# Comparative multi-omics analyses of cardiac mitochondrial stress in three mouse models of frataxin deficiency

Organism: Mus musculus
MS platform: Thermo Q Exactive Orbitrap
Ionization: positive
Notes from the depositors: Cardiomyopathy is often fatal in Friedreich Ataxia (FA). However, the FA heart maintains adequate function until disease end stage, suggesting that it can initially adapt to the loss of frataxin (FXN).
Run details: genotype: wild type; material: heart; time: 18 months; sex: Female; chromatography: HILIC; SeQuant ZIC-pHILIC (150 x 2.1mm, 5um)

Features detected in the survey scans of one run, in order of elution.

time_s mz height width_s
331 432.055 4.7e4 10
331 145.134 4.4e4 59
331 426.093 4.0e4 18
332 180.102 2.3e5 13
332 139.050 2.0e5 19
332 148.993 1.2e5 15
332 301.137 1.0e5 16
332 122.547 9.1e4 6
332 224.165 7.9e4 22
332 192.138 4.8e4 26
332 178.086 4.7e4 20
332 165.066 4.6e4 48
332 152.948 3.6e4 16
332 120.102 3.4e4 26
333 117.139 4.6e5 14
333 146.165 4.2e5 26
333 158.165 3.8e5 24
333 227.223 2.1e5 33
333 215.223 1.6e5 41
333 107.967 1.6e5 33
333 279.094 1.3e5 15
333 448.075 1.3e5 28
333 246.170 1.0e5 12
333 424.031 1.0e5 27
333 479.156 8.2e4 10
333 451.050 7.0e4 16
333 280.090 6.5e4 11
333 214.144 6.0e4 11
333 141.114 5.6e4 9
333 399.986 5.5e4 16
333 159.100 5.2e4 16
333 154.086 4.2e4 45
333 125.090 4.0e4 38
333 198.124 3.9e4 13
333 151.050 3.7e4 48
333 204.159 3.5e4 10
333 426.027 3.4e4 7
334 206.102 4.7e5 27
334 212.059 3.5e5 15
334 290.196 1.8e5 15
334 326.207 1.5e5 50
334 290.063 7.0e4 9
334 162.076 6.1e4 15
334 101.107 5.9e4 25
334 203.223 5.9e4 17
334 115.050 4.8e4 39
334 157.109 4.1e4 32
334 210.112 3.8e4 16
334 429.080 3.8e4 12
334 429.003 3.2e4 12
336 317.131 1.6e5 10
336 257.113 8.3e4 15
336 201.087 5.7e4 29
336 140.071 4.8e4 17
336 128.082 4.7e4 37
336 83.063 4.6e4 7
336 196.994 3.8e4 18
336 129.139 3.6e4 21
336 170.081 3.6e4 34
337 207.124 4.4e4 37
337 147.113 3.3e4 49
338 275.110 3.1e5 15
338 252.108 2.5e5 15
338 166.086 1.7e5 37
338 253.128 1.5e5 14
338 176.140 1.3e5 25
339 298.186 3.0e5 11
339 270.155 2.5e5 15
339 136.068 1.6e5 15
339 196.097 1.2e5 20
339 146.019 9.6e4 42
339 113.071 9.1e4 34
339 158.044 5.8e4 14
339 114.060 5.7e4 21
339 123.079 5.5e4 42
339 136.069 4.9e4 9
339 204.995 4.4e4 41
339 163.087 3.3e4 59
341 249.121 4.1e4 9
342 136.112 8.3e4 77
342 216.087 3.9e4 24
343 196.064 1.5e5 15
345 131.082 1.4e5 52
345 274.165 6.8e4 18
345 214.119 6.3e4 18
345 100.039 4.6e4 44
345 173.092 4.3e4 27
346 152.022 1.2e5 18
346 195.113 4.5e4 14
346 170.118 4.2e4 26
346 106.086 3.4e4 24
347 126.022 1.6e5 5
347 177.075 1.5e5 17
347 132.077 9.4e4 6
347 232.115 7.7e4 18
347 147.076 7.7e4 12
347 162.113 6.2e4 8
347 181.015 6.1e4 37
347 228.122 6.1e4 14
347 188.128 4.8e4 22
